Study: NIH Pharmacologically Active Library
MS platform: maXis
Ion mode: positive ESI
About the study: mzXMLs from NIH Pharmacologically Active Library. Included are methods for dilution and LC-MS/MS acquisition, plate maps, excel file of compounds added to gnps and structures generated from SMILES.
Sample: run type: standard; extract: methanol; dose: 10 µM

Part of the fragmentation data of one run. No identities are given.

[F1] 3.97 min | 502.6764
98.096 <27>
100.080 <9>
115.074 <12>
116.072 <34>
116.107 <49>
127.075 <26>
143.109 <8>
157.066 <9>
158.119 <100>
159.119 <20>
193.120 <9>
318.223 <18>
319.231 <17>
424.276 <8>
442.292 <16>
443.291 <12>
444.294 <13>
475.331 <12>

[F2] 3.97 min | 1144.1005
49.943 <12>
68.050 <11>
158.968 <10>
221.123 <10>
223.093 <100>
223.143 <8>
224.021 <9>
225.099 <22>
227.087 <12>
282.145 <8>
371.071 <10>
670.117 <11>
787.910 <8>
793.647 <10>
799.365 <10>
834.720 <9>
856.027 <9>
943.981 <18>

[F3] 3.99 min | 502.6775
98.097 <27>
109.064 <6>
113.062 <7>
115.073 <11>
116.072 <38>
116.107 <36>
158.119 <100>
159.122 <12>
318.226 <6>
361.233 <5>
368.259 <4>
424.283 <6>
441.304 <5>
442.300 <14>
443.294 <5>
475.326 <5>
476.339 <5>
482.321 <5>

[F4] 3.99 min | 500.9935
98.097 <15>
98.124 <7>
113.064 <11>
115.076 <17>
116.072 <48>
116.107 <23>
127.069 <18>
140.106 <7>
158.119 <100>
159.119 <9>
201.150 <7>
315.144 <8>
318.218 <8>
424.285 <13>
424.290 <20>
442.301 <14>
460.299 <10>
475.339 <7>

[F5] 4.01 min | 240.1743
75.108 <21>
97.994 <21>
122.036 <18>
134.036 <19>
150.023 <22>
157.079 <21>
168.073 <30>
169.086 <21>
178.066 <18>
181.093 <21>
182.095 <28>
183.105 <15>
196.114 <100>
196.143 <22>
197.119 <40>
198.119 <16>
210.127 <19>
240.171 <63>

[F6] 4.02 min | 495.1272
70.928 <16>
135.008 <11>
144.106 <16>
158.121 <12>
164.932 <16>
171.142 <11>
182.989 <12>
198.038 <12>
218.197 <13>
249.981 <10>
259.059 <100>
260.059 <44>
261.064 <11>
313.035 <15>
324.914 <14>
385.263 <11>
441.277 <9>
461.325 <9>

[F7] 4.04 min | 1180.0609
50.007 <8>
255.100 <10>
258.323 <10>
259.059 <100>
260.065 <27>
262.166 <9>
263.066 <13>
475.084 <11>
578.800 <9>
704.949 <10>
707.440 <7>
726.658 <8>
783.899 <9>
943.992 <37>
944.995 <14>
946.018 <8>
946.065 <8>
991.622 <8>

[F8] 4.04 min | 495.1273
98.098 <25>
111.078 <28>
125.053 <22>
156.929 <30>
158.115 <34>
172.073 <21>
174.029 <25>
175.961 <26>
256.958 <25>
257.131 <19>
259.059 <100>
260.065 <22>
290.046 <24>
321.044 <30>
326.951 <26>
460.312 <22>
464.339 <26>
476.321 <20>

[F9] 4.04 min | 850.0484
165.941 <21>
192.009 <18>
234.974 <20>
250.054 <20>
319.946 <18>
326.012 <26>
365.042 <17>
391.925 <18>
409.003 <20>
451.974 <18>
543.945 <20>
563.996 <16>
584.300 <18>
655.983 <26>
808.005 <100>
808.973 <19>
809.226 <17>
809.990 <20>

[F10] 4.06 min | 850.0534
106.006 <15>
175.977 <14>
236.964 <13>
328.971 <16>
333.810 <17>
389.023 <14>
451.951 <13>
543.264 <13>
569.890 <15>
618.769 <15>
655.960 <15>
675.990 <25>
724.647 <15>
773.054 <13>
785.951 <13>
807.997 <100>
808.996 <19>
809.997 <21>

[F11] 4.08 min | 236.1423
77.881 <34>
107.084 <37>
109.102 <36>
121.033 <25>
124.114 <57>
136.056 <55>
138.048 <25>
140.087 <36>
141.897 <24>
141.935 <18>
142.123 <100>
142.165 <41>
143.125 <24>
144.890 <21>
153.907 <18>
158.048 <30>
198.943 <17>
234.187 <17>

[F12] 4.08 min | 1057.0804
132.119 <26>
132.905 <28>
135.130 <27>
136.075 <67>
136.106 <36>
140.068 <24>
235.132 <24>
509.991 <35>
522.771 <25>
545.530 <26>
650.991 <25>
678.759 <25>
694.881 <23>
704.050 <32>
709.739 <26>
796.341 <27>
943.999 <100>
944.989 <52>

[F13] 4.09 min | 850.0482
135.005 <26>
153.976 <21>
175.988 <18>
228.987 <20>
257.955 <18>
313.810 <17>
319.217 <21>
337.928 <18>
340.020 <23>
357.943 <19>
402.959 <22>
405.737 <25>
451.964 <26>
483.410 <22>
543.939 <19>
563.976 <18>
808.004 <100>
809.007 <33>

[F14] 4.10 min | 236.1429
80.951 <7>
94.927 <8>
107.085 <7>
118.914 <12>
124.113 <9>
136.054 <29>
136.115 <6>
136.138 <5>
138.047 <10>
140.971 <10>
142.123 <100>
143.124 <8>
144.991 <11>
158.905 <11>
166.077 <8>
175.937 <9>
176.990 <11>
230.115 <5>

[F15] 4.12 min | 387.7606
116.074 <37>
116.110 <33>
123.115 <31>
134.096 <35>
145.054 <38>
158.117 <100>
202.102 <35>
208.157 <35>
227.234 <43>
243.932 <35>
248.128 <43>
265.110 <39>
284.184 <38>
293.981 <39>
299.232 <32>
303.908 <35>
325.215 <35>
329.161 <34>

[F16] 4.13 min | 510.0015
116.102 <33>
127.078 <34>
156.145 <33>
158.117 <100>
159.123 <38>
180.131 <31>
198.049 <35>
198.186 <30>
238.163 <46>
246.176 <28>
252.935 <32>
253.071 <32>
299.011 <31>
321.850 <34>
394.186 <41>
414.300 <33>
437.264 <27>
442.284 <36>

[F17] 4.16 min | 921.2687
247.938 <17>
250.914 <19>
258.964 <10>
319.933 <11>
321.932 <13>
341.930 <12>
433.937 <10>
453.950 <22>
454.931 <14>
545.955 <13>
565.961 <46>
657.976 <12>
677.977 <100>
678.977 <19>
693.989 <16>
789.993 <66>
790.993 <22>
808.017 <12>

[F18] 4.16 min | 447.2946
123.135 <21>
162.009 <11>
162.067 <12>
201.088 <17>
202.109 <20>
211.976 <13>
226.971 <14>
254.943 <14>
259.075 <18>
264.980 <5>
338.009 <8>
343.062 <14>
343.250 <17>
363.675 <7>
388.148 <10>
430.895 <11>
445.262 <10>
447.289 <100>

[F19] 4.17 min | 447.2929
145.053 <17>
145.999 <18>
180.934 <19>
198.015 <14>
214.916 <15>
227.150 <15>
244.119 <17>
277.073 <14>
291.903 <13>
316.988 <13>
318.034 <13>
325.222 <13>
334.072 <17>
362.980 <14>
365.126 <16>
431.829 <16>
441.540 <17>
447.290 <100>

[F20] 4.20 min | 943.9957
107.968 <27>
134.998 <26>
150.998 <26>
166.038 <26>
250.088 <28>
281.216 <22>
282.132 <26>
359.900 <39>
406.928 <34>
487.255 <26>
492.961 <26>
573.235 <37>
580.803 <23>
664.539 <28>
692.933 <30>
754.332 <26>
784.902 <32>
943.991 <100>

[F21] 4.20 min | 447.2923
149.057 <17>
188.078 <22>
210.204 <15>
234.900 <12>
251.156 <14>
257.099 <14>
284.178 <11>
285.195 <26>
321.361 <13>
323.215 <12>
328.219 <15>
329.038 <12>
342.318 <16>
378.821 <17>
424.207 <13>
444.225 <16>
445.266 <14>
447.294 <100>

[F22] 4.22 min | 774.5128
116.109 <100>
156.106 <70>
186.149 <50>
362.977 <29>
417.292 <30>
434.300 <28>
435.315 <33>
482.693 <31>
488.865 <28>
571.400 <49>
590.373 <39>
598.405 <64>
607.945 <32>
614.405 <31>
616.413 <82>
617.421 <52>
634.427 <31>
772.490 <33>

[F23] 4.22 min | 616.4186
98.098 <100>
116.104 <58>
143.113 <55>
161.981 <38>
216.126 <39>
254.895 <43>
262.891 <47>
263.062 <45>
284.191 <50>
300.980 <47>
319.914 <40>
395.008 <40>
442.523 <45>
451.025 <52>
473.316 <39>
570.009 <41>
573.102 <51>
616.424 <46>

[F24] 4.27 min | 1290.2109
214.916 <13>
367.198 <10>
369.201 <73>
370.199 <18>
488.878 <9>
534.123 <9>
615.787 <9>
661.822 <9>
677.795 <11>
725.548 <10>
727.715 <10>
757.226 <10>
834.611 <8>
913.479 <9>
942.832 <14>
943.992 <100>
945.000 <44>
945.982 <9>

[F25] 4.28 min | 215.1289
101.064 <45>
119.899 <35>
141.073 <40>
151.052 <29>
154.080 <43>
169.079 <35>
170.105 <21>
170.183 <24>
171.102 <100>
172.112 <34>
200.015 <18>
211.059 <34>

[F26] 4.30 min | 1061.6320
217.095 <5>
244.131 <3>
324.125 <3>
343.195 <4>
348.042 <3>
367.194 <5>
369.202 <100>
369.345 <3>
370.207 <33>
371.216 <4>
375.759 <3>
382.759 <3>
387.215 <16>
388.214 <7>
436.161 <4>
449.197 <3>
578.139 <4>
715.412 <4>

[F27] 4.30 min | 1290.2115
172.875 <15>
186.145 <20>
241.100 <14>
344.113 <14>
369.199 <34>
488.178 <14>
571.863 <18>
611.099 <15>
616.148 <14>
730.676 <17>
747.558 <16>
796.358 <14>
836.153 <14>
844.010 <14>
868.786 <16>
943.982 <100>
944.990 <18>
946.026 <17>

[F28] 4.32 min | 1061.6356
369.203 <100>
370.206 <24>
371.210 <4>
387.213 <17>
388.216 <8>
715.409 <3>

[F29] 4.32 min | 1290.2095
107.937 <22>
224.951 <22>
369.204 <45>
370.204 <40>
398.008 <25>
509.124 <20>
576.504 <23>
593.108 <23>
639.244 <21>
679.288 <20>
683.907 <20>
715.413 <21>
748.151 <19>
775.834 <21>
943.981 <100>
944.992 <39>
945.395 <20>
1130.901 <20>

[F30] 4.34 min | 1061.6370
369.205 <100>
370.205 <24>
371.209 <5>
387.213 <20>
388.220 <6>
715.414 <4>

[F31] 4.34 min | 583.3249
57.006 <9>
234.105 <7>
236.162 <32>
236.232 <8>
237.111 <100>
237.177 <10>
238.113 <35>
243.113 <11>
255.954 <8>
267.168 <7>
373.118 <7>
375.143 <7>
375.200 <10>
385.175 <8>
403.188 <12>
407.716 <7>
443.206 <7>
550.310 <8>

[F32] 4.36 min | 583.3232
130.982 <21>
145.128 <18>
159.061 <16>
226.950 <21>
236.162 <42>
237.108 <100>
237.162 <16>
238.116 <18>
239.095 <14>
325.233 <15>
375.031 <15>
377.192 <15>
385.150 <14>
405.990 <23>
450.231 <18>
468.242 <16>
505.014 <20>
527.940 <14>

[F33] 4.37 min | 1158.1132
216.925 <21>
237.111 <100>
237.155 <23>
238.108 <33>
239.092 <19>
510.286 <16>
514.992 <19>
647.209 <18>
682.176 <16>
719.134 <15>
731.134 <17>
812.917 <18>
837.190 <18>
884.627 <15>
917.117 <18>
944.587 <16>
955.051 <18>
1063.462 <15>

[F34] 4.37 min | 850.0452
175.993 <29>
177.085 <36>
180.944 <37>
293.217 <29>
359.957 <40>
391.937 <28>
495.945 <35>
508.235 <32>
510.285 <30>
583.983 <42>
620.607 <34>
628.202 <32>
675.662 <31>
675.981 <29>
807.992 <100>
808.576 <29>
808.995 <83>
809.193 <30>

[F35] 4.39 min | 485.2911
105.070 <29>
145.101 <26>
159.120 <26>
213.160 <56>
223.147 <30>
229.160 <33>
237.160 <28>
318.206 <27>
319.241 <39>
337.251 <48>
338.259 <36>
404.207 <24>
412.288 <70>
413.270 <98>
424.247 <25>
430.292 <35>
470.285 <100>
471.295 <32>

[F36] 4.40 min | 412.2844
46.035 <49>
109.107 <49>
119.081 <57>
131.087 <55>
154.075 <54>
157.059 <61>
157.104 <81>
158.108 <54>
161.098 <58>
169.102 <100>
183.112 <56>
186.131 <54>
197.139 <53>
209.136 <96>
211.150 <55>
214.164 <53>
225.162 <52>
271.129 <58>

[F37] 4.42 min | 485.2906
109.100 <32>
141.911 <31>
145.102 <74>
147.115 <43>
185.150 <38>
202.131 <33>
212.110 <29>
218.973 <30>
227.148 <51>
228.144 <33>
236.141 <31>
250.176 <32>
334.712 <35>
337.255 <38>
413.271 <64>
452.320 <33>
470.283 <100>
470.335 <30>

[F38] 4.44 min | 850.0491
107.966 <12>
184.063 <18>
228.915 <11>
243.137 <13>
320.926 <12>
339.925 <11>
349.987 <11>
359.851 <14>
368.973 <12>
389.832 <13>
431.941 <14>
499.826 <11>
500.814 <14>
675.951 <12>
675.985 <12>
696.005 <15>
807.998 <100>
808.984 <19>

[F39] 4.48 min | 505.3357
114.956 <10>
155.839 <10>
158.120 <10>
178.920 <11>
183.901 <11>
194.034 <16>
211.968 <11>
228.081 <10>
229.879 <11>
233.016 <10>
266.148 <9>
271.132 <13>
293.868 <10>
339.276 <11>
415.156 <10>
451.351 <11>
465.812 <11>
505.334 <100>

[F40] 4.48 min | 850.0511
196.975 <16>
248.906 <17>
328.970 <14>
370.106 <21>
375.995 <18>
384.814 <16>
391.929 <17>
441.122 <19>
523.948 <16>
564.976 <17>
611.503 <15>
655.955 <18>
674.912 <17>
695.972 <14>
714.684 <16>
808.006 <100>
809.012 <38>
810.019 <16>

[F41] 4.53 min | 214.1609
74.999 <14>
111.927 <14>
116.967 <17>
129.072 <16>
133.930 <20>
143.090 <14>
144.074 <17>
156.080 <17>
156.123 <17>
160.909 <17>
168.086 <17>
170.095 <31>
171.104 <100>
172.114 <30>
173.119 <21>
184.116 <19>
203.090 <15>
214.161 <57>

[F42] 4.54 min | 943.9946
103.983 <65>
134.998 <72>
189.231 <76>
237.994 <63>
244.925 <91>
419.897 <74>
455.033 <65>
462.095 <70>
564.798 <78>
604.103 <70>
626.940 <70>
671.751 <78>
684.110 <70>
704.251 <78>
767.271 <83>
784.785 <74>
881.533 <68>
943.988 <100>

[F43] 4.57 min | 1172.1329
107.966 <9>
128.956 <9>
133.981 <8>
222.083 <9>
248.050 <12>
249.146 <9>
250.976 <11>
251.126 <100>
252.132 <27>
253.121 <9>
285.027 <10>
558.925 <10>
805.720 <10>
845.989 <9>
869.749 <12>
943.973 <19>
944.978 <10>
945.979 <11>

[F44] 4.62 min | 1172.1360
60.057 <5>
60.922 <6>
83.016 <6>
99.088 <6>
203.801 <6>
250.178 <8>
251.127 <100>
252.130 <18>
483.209 <6>
563.730 <4>
588.696 <5>
654.760 <6>
852.357 <6>
943.999 <8>
944.984 <11>
1006.974 <5>
1014.706 <5>
1032.676 <5>

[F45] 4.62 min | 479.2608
159.119 <8>
179.090 <14>
210.128 <28>
211.134 <10>
231.188 <8>
233.740 <8>
236.933 <10>
238.127 <10>
250.178 <100>
251.125 <83>
251.180 <12>
252.131 <10>
252.192 <8>
254.025 <8>
266.155 <80>
267.158 <28>
319.377 <8>
337.258 <12>

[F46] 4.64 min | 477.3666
100.125 <13>
117.102 <12>
131.084 <11>
139.038 <13>
185.136 <10>
193.887 <12>
213.169 <11>
236.909 <12>
250.178 <100>
251.126 <45>
251.185 <33>
252.182 <19>
253.119 <15>
266.154 <13>
267.163 <13>
296.237 <11>
313.207 <11>
316.669 <10>

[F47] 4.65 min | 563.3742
90.976 <8>
190.067 <10>
239.092 <9>
247.899 <9>
250.173 <17>
258.982 <9>
267.077 <10>
276.828 <8>
295.183 <11>
337.197 <10>
348.900 <10>
354.105 <9>
456.677 <8>
471.132 <8>
501.313 <10>
509.344 <9>
561.676 <9>
563.373 <100>

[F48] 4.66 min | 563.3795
125.017 <5>
175.094 <3>
216.076 <5>
250.173 <4>
259.200 <3>
268.797 <3>
321.083 <4>
338.854 <4>
414.993 <4>
438.205 <4>
440.934 <4>
447.882 <4>
453.493 <4>
487.308 <3>
488.161 <4>
514.901 <3>
523.960 <4>
563.375 <100>

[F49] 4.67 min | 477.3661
77.979 <13>
115.033 <13>
121.013 <14>
127.959 <13>
166.015 <14>
173.048 <13>
199.101 <14>
210.132 <15>
250.179 <100>
250.913 <13>
251.118 <15>
251.180 <38>
260.165 <15>
296.813 <17>
348.157 <18>
356.209 <15>
413.341 <18>
434.471 <15>

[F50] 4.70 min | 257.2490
104.958 <11>
105.068 <12>
115.057 <17>
116.058 <26>
121.101 <12>
131.053 <18>
131.086 <17>
132.014 <11>
133.066 <55>
133.107 <11>
141.071 <22>
144.059 <31>
157.061 <15>
159.082 <100>
160.083 <35>
162.978 <14>
167.141 <19>
199.115 <13>

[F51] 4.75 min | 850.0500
175.033 <19>
221.152 <15>
227.931 <15>
236.949 <24>
248.916 <15>
256.971 <17>
276.980 <18>
348.896 <17>
399.431 <19>
419.999 <16>
511.223 <14>
542.230 <17>
647.695 <20>
705.371 <16>
807.794 <15>
808.001 <100>
809.008 <18>
810.036 <20>

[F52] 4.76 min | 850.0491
133.001 <20>
245.932 <22>
319.935 <19>
367.159 <21>
422.148 <23>
460.855 <18>
526.998 <17>
536.807 <23>
615.427 <18>
616.805 <16>
652.221 <18>
674.012 <18>
675.978 <20>
719.016 <25>
768.815 <20>
807.998 <100>
809.005 <25>
809.012 <18>

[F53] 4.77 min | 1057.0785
107.966 <43>
137.074 <29>
144.063 <25>
217.142 <29>
225.130 <30>
270.857 <25>
277.070 <36>
543.682 <33>
572.892 <36>
673.098 <39>
673.687 <60>
746.203 <33>
754.780 <27>
873.044 <27>
943.980 <81>
943.989 <100>
944.109 <36>
945.011 <26>

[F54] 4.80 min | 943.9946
171.817 <37>
172.983 <29>
175.036 <35>
177.117 <40>
186.033 <41>
417.470 <27>
419.844 <33>
426.436 <28>
450.848 <27>
452.006 <29>
545.947 <27>
549.143 <27>
638.066 <26>
657.992 <28>
658.784 <26>
767.849 <34>
772.782 <26>
943.989 <100>

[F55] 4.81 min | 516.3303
174.970 <21>
203.114 <17>
208.936 <17>
243.165 <16>
272.993 <16>
325.018 <13>
330.936 <12>
345.185 <18>
350.873 <11>
370.891 <12>
377.675 <16>
382.284 <15>
403.063 <15>
417.182 <13>
429.264 <11>
457.196 <15>
499.914 <14>
516.332 <100>

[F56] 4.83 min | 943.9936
120.074 <39>
287.071 <43>
295.094 <40>
396.461 <39>
451.488 <47>
498.998 <45>
525.268 <39>
529.020 <42>
544.225 <43>
566.161 <39>
582.027 <45>
586.703 <36>
630.833 <74>
759.594 <55>
849.651 <37>
905.640 <39>
922.017 <42>
943.991 <100>

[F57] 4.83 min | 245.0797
99.094 <66>
105.847 <69>
121.088 <71>
123.076 <69>
145.089 <67>
146.098 <92>
158.099 <87>
159.108 <75>
160.104 <80>
163.008 <77>
172.110 <72>
173.080 <80>
186.082 <54>
187.096 <89>
216.873 <84>
231.106 <100>
233.271 <95>

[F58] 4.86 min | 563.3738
203.134 <27>
219.172 <55>
220.180 <26>
236.897 <26>
239.086 <30>
249.142 <31>
312.929 <25>
313.211 <44>
343.132 <25>
360.955 <25>
362.264 <83>
395.468 <25>
447.120 <28>
503.262 <25>
539.430 <29>
561.120 <29>
561.364 <37>
563.374 <100>

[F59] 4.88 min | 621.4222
137.050 <12>
177.112 <10>
211.059 <9>
250.167 <11>
311.217 <10>
344.993 <10>
378.736 <10>
395.135 <9>
404.944 <8>
421.371 <10>
433.029 <9>
453.718 <9>
486.966 <8>
508.352 <9>
508.724 <11>
589.716 <10>
613.321 <10>
621.419 <100>

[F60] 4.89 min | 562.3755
123.122 <60>
131.098 <52>
219.178 <68>
220.173 <45>
261.110 <48>
272.885 <48>
306.210 <48>
333.199 <48>
362.267 <75>
396.474 <46>
397.005 <100>
407.129 <43>
436.777 <44>
441.850 <48>
442.762 <50>
446.846 <49>
454.952 <46>
562.376 <43>

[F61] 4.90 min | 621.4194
184.122 <6>
221.102 <5>
245.071 <4>
286.720 <4>
318.975 <5>
324.164 <4>
379.185 <5>
390.905 <4>
446.224 <5>
446.766 <5>
484.562 <5>
495.763 <4>
506.379 <5>
584.555 <5>
584.979 <4>
612.148 <5>
612.290 <4>
621.416 <100>

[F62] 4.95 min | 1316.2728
76.054 <41>
158.975 <45>
187.053 <38>
316.120 <36>
371.136 <35>
391.066 <35>
393.285 <47>
395.260 <100>
414.289 <43>
415.289 <36>
511.218 <50>
632.753 <38>
692.784 <42>
751.732 <45>
824.933 <48>
835.128 <37>
944.013 <62>
1040.653 <63>

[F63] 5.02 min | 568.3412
102.090 <35>
115.035 <40>
146.100 <34>
158.968 <36>
159.065 <42>
195.074 <33>
216.123 <100>
217.129 <35>
233.098 <43>
241.053 <48>
284.188 <43>
307.164 <39>
310.105 <33>
349.927 <42>
402.069 <33>
410.864 <48>
486.671 <43>
526.181 <33>

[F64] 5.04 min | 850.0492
117.998 <22>
172.047 <22>
173.077 <16>
194.949 <17>
221.946 <17>
251.185 <24>
259.944 <18>
310.094 <19>
328.959 <17>
345.925 <18>
374.873 <21>
383.090 <20>
440.303 <19>
474.945 <25>
508.800 <17>
675.983 <35>
731.990 <19>
808.000 <100>

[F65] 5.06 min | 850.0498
132.996 <34>
173.995 <30>
175.031 <26>
257.121 <29>
314.015 <24>
316.124 <28>
319.937 <27>
335.153 <25>
337.156 <28>
399.917 <27>
408.142 <24>
432.946 <27>
444.913 <25>
557.233 <26>
694.048 <27>
807.997 <100>
809.003 <87>
809.289 <27>

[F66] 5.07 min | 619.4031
104.941 <98>
115.861 <46>
162.080 <39>
191.078 <38>
216.126 <34>
217.131 <40>
279.091 <46>
314.883 <38>
321.201 <33>
322.164 <38>
356.142 <48>
398.199 <44>
427.789 <42>
451.490 <44>
507.253 <37>
603.287 <40>
605.312 <37>
619.396 <100>

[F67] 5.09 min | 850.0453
192.007 <23>
234.967 <15>
247.940 <18>
278.210 <19>
294.134 <15>
315.102 <14>
327.988 <15>
336.944 <16>
400.112 <15>
539.102 <20>
543.975 <17>
563.962 <17>
568.266 <17>
610.214 <15>
619.769 <15>
807.994 <100>
808.145 <15>
808.966 <17>

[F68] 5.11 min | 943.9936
120.991 <67>
129.116 <76>
315.105 <73>
337.134 <75>
424.962 <71>
427.682 <75>
463.165 <64>
470.000 <83>
489.750 <94>
508.500 <65>
512.060 <64>
586.891 <73>
604.216 <100>
646.880 <67>
715.120 <87>
734.690 <68>
881.456 <68>
900.860 <84>

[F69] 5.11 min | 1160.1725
153.000 <22>
192.998 <24>
212.838 <28>
239.092 <29>
239.162 <100>
240.163 <25>
245.074 <30>
255.099 <26>
315.232 <26>
413.284 <23>
482.785 <23>
678.858 <22>
739.001 <28>
743.303 <26>
821.724 <24>
913.100 <24>
943.991 <34>
945.017 <31>

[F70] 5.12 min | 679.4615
257.108 <8>
319.192 <9>
381.180 <7>
382.195 <8>
417.808 <9>
432.176 <7>
453.039 <8>
484.211 <9>
485.140 <7>
494.748 <8>
494.881 <8>
519.668 <7>
521.080 <7>
585.426 <9>
604.387 <8>
606.307 <7>
661.223 <7>
679.458 <100>

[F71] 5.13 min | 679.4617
242.096 <8>
261.110 <10>
263.760 <8>
366.016 <9>
418.993 <7>
423.163 <9>
439.205 <7>
441.837 <8>
442.909 <9>
447.288 <8>
453.717 <7>
487.449 <7>
491.019 <9>
550.763 <8>
599.914 <8>
610.819 <10>
613.739 <7>
679.460 <100>

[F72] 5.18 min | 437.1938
99.043 <25>
180.141 <26>
181.045 <32>
188.928 <42>
197.090 <27>
206.069 <34>
221.155 <25>
233.113 <34>
234.108 <31>
253.125 <33>
257.073 <28>
258.937 <31>
289.030 <26>
303.126 <30>
304.130 <26>
310.105 <26>
336.930 <25>
437.198 <100>

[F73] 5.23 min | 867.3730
81.055 <4>
120.989 <4>
125.996 <4>
238.068 <4>
275.221 <4>
326.019 <4>
382.709 <4>
407.197 <4>
412.835 <5>
437.198 <8>
438.189 <4>
438.284 <4>
453.168 <100>
454.168 <45>
455.168 <17>
457.179 <6>
660.808 <4>
669.705 <4>

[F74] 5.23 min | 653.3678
192.973 <7>
258.911 <7>
261.036 <7>
303.124 <7>
307.946 <7>
333.181 <7>
377.807 <8>
410.868 <8>
411.445 <7>
412.665 <7>
430.060 <7>
437.190 <100>
438.202 <19>
439.218 <14>
439.839 <6>
453.145 <9>
461.196 <8>
559.104 <6>
